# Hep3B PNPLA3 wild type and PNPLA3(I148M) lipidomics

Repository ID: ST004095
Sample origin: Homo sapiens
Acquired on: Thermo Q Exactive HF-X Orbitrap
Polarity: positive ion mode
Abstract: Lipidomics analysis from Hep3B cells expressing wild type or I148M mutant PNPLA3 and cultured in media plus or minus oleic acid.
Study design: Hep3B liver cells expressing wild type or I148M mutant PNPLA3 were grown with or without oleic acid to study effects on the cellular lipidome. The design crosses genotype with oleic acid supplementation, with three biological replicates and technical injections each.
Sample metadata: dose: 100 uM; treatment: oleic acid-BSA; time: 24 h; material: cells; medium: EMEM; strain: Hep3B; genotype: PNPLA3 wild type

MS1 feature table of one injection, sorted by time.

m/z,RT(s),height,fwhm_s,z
787.6718,791,1.2e6,20,-
1599.2170,791,7.2e5,6,-
760.9787,791,5.9e5,10,-
753.6130,792,3.2e6,44,-
832.5823,792,2.4e6,21,1
812.5436,792,1.9e6,15,1
689.5115,792,1.7e6,9,1
799.5451,792,1.7e6,13,-
826.5589,792,8.3e5,19,-
706.4877,792,7.1e5,6,-
782.6042,792,6.7e5,12,-
831.6402,793,1.1e6,18,-
858.5976,793,8.9e5,11,-
1552.1294,793,8.8e5,11,-
1476.1046,793,8.5e5,11,-
876.5704,793,8.1e5,9,-
786.9973,794,7.4e5,14,-
755.6076,794,6.6e5,8,-
786.7809,794,6.0e5,8,-
810.6533,795,1.4e6,19,-
788.5204,795,9.1e5,10,-
551.5036,795,6.2e5,4,-
1504.1303,796,2.8e6,11,1
1532.1541,796,2.0e6,9,-
753.5508,796,1.2e6,5,-
786.7106,796,1.1e6,13,-
313.2734,796,1.1e6,15,-
1515.1168,796,8.9e5,10,-
1335.8511,796,8.4e5,7,-
1534.0944,796,7.7e5,9,1
591.5344,796,7.4e5,11,-
1492.1296,796,6.8e5,6,-
766.5357,797,6.4e6,9,1
1488.1001,797,3.4e6,5,1
1518.1455,797,8.9e5,17,1
785.0850,797,6.9e5,14,-
805.6252,797,6.2e5,19,-
566.5501,798,2.2e6,7,1
282.2789,798,1.7e6,9,-
795.6066,798,9.7e5,7,-
750.5250,798,6.7e5,5,-
1526.1117,798,5.7e5,5,-
809.6502,798,3.2e6,17,-
1482.9041,798,2.3e6,5,1
1148.7669,798,1.1e6,7,1
1553.1313,798,6.8e5,12,-
661.5592,798,6.4e5,6,-
832.6421,798,5.6e5,6,-
704.5774,799,6.6e5,18,-
767.7676,799,5.7e5,15,-
965.9129,800,6.6e5,21,-
759.2222,801,7.7e6,13,1
830.6379,801,1.7e6,19,-
804.6219,801,1.1e6,19,-
779.5638,802,1.7e6,10,-
799.6009,802,1.0e6,26,-
729.6598,802,9.7e5,13,-
934.6371,802,8.6e5,7,-
891.5954,803,5.3e6,6,1
834.5978,803,5.0e6,40,-
824.5564,803,2.9e6,23,1
913.5783,803,2.0e6,6,1
771.6343,803,1.6e6,14,1
759.6362,803,1.5e6,14,-
703.5743,803,1.2e6,42,-
1027.9130,803,1.1e6,11,1
842.5893,803,7.1e5,6,-
802.5758,803,7.1e5,11,-
841.5796,803,6.7e5,18,-
818.6061,804,4.2e6,15,1
1279.8246,804,3.8e6,6,1
745.6568,804,1.8e6,12,1
829.6783,804,1.7e6,10,1
944.5590,804,6.7e5,13,-
615.5340,804,6.3e5,5,-
877.5735,804,5.8e5,17,-
850.5652,804,5.6e5,37,-
724.6042,805,9.8e5,13,-
468.3892,805,6.5e5,68,-
1323.0419,806,8.7e5,7,1
835.6023,807,2.6e6,41,-
1106.7554,807,2.1e6,6,1
1349.0591,807,1.3e6,9,1
1103.9390,808,2.3e6,5,1
767.6023,808,8.2e5,17,-
563.4644,809,6.2e6,5,1
558.5091,809,2.5e6,6,1
579.4381,809,1.9e6,6,1
523.4722,809,1.5e6,5,1
1309.8337,809,8.8e5,5,1
1129.9553,810,5.2e6,5,1
806.5684,810,2.8e6,9,1
986.7129,810,7.6e5,8,-
848.6172,811,1.0e6,10,1
1375.0733,812,1.0e6,16,1
549.4875,813,7.3e6,8,1
285.2422,813,5.8e6,7,1
1172.9488,813,1.1e6,6,-
1171.9466,813,8.7e5,5,-
651.4505,813,6.4e5,5,-
504.0407,813,6.3e5,18,-
846.5988,813,6.0e5,9,-
657.4691,813,5.6e5,12,1
1080.7403,814,4.1e6,7,1
1151.0146,814,1.9e6,5,1
567.4982,814,6.9e5,11,1
862.6311,814,3.6e6,16,1
556.4418,814,1.2e6,74,-
1205.9859,814,1.0e6,7,1
850.6316,814,8.6e5,36,-
1097.7670,814,7.3e5,8,1
634.5401,815,8.1e6,7,1
639.4956,815,6.6e6,7,1
820.5840,815,6.4e6,7,1
688.5503,815,2.3e6,7,1
314.2769,815,9.8e5,15,-
713.6556,815,6.2e5,10,-
655.4694,816,2.5e6,6,1
1232.0021,816,1.8e6,8,1
1253.8093,816,7.7e5,5,-
419.3153,816,5.6e5,53,-
860.6142,817,1.3e6,20,-
617.5497,817,8.7e5,11,-
934.6376,817,7.9e5,5,1
681.4849,818,5.8e6,10,1
361.2734,818,1.4e6,9,-
780.5515,818,1.3e6,18,1
214.3760,818,1.1e6,22,-
287.2367,818,7.6e5,7,-
702.5422,819,5.2e6,12,1
643.5292,819,4.4e6,7,1
797.6534,819,3.6e6,20,-
524.5399,819,1.9e6,6,1
1544.1628,819,1.4e6,10,1
688.5209,819,9.0e5,80,-
1528.1291,819,8.1e5,8,1
1571.1821,819,6.6e5,6,-
362.2770,819,6.5e5,6,-
1308.0374,819,5.6e5,8,-
591.5343,820,2.3e6,9,1
1258.0180,820,2.2e6,6,1
653.5504,820,1.0e6,6,1
571.4608,820,7.2e5,80,-
629.5502,821,6.7e6,8,1
1132.7714,821,3.0e6,8,1
1540.1310,821,2.3e6,6,1
1502.1162,821,1.3e6,6,1
1389.0893,821,1.0e6,16,1
1363.0747,821,9.8e5,13,1
1483.9333,821,7.0e5,6,1
1154.7528,821,6.7e5,4,1
764.3565,821,6.1e5,6,-
1564.1310,821,5.7e5,8,1
792.5506,822,5.5e6,8,1
798.6554,822,1.9e6,20,1
754.5353,822,1.4e6,13,1
1149.7975,822,6.4e5,7,1
1182.9901,823,5.5e6,13,1
313.2734,823,4.6e6,15,-
1156.9754,823,1.8e6,5,-
861.6177,823,8.6e5,14,-
768.3376,823,7.0e5,20,-
780.9408,823,6.9e5,15,-
1534.1780,823,6.1e5,22,-
851.6340,823,5.7e5,22,-
728.5590,823,2.9e6,10,1
387.2892,823,7.1e5,10,-
1570.1758,823,6.1e5,11,-
813.5501,823,5.8e5,22,-
691.5268,824,6.3e6,7,1
669.5453,824,2.4e6,7,1
707.4998,824,1.9e6,8,1
1198.9637,824,7.7e5,12,-
683.6569,824,7.7e5,77,-
723.5106,824,6.7e5,47,-
805.5784,824,5.6e5,14,-
1181.9866,825,7.5e6,13,-
1177.0310,825,1.3e6,10,1
512.4156,825,1.1e6,62,-
672.5255,825,8.5e5,69,1
1285.0374,825,7.7e5,7,-
760.6674,825,6.2e5,26,-
1197.9619,825,6.1e5,13,-
1284.0334,825,5.7e5,8,-
719.6495,826,6.7e5,65,-
1203.0475,827,2.9e6,4,1
663.4532,827,2.7e6,61,1
1263.8302,828,3.0e6,6,1
593.5138,828,1.8e6,6,1
1223.9767,828,1.3e6,7,1
496.4206,828,1.1e6,69,-
868.6061,828,8.4e5,19,1
712.5872,828,7.3e5,5,1
1323.8498,828,6.7e5,4,-
677.4668,828,5.9e5,16,1
822.5971,829,4.7e6,20,1
771.6369,829,2.1e6,20,1
774.5343,829,9.5e5,18,-
794.6055,830,5.6e6,18,1
214.3781,830,6.3e5,11,-
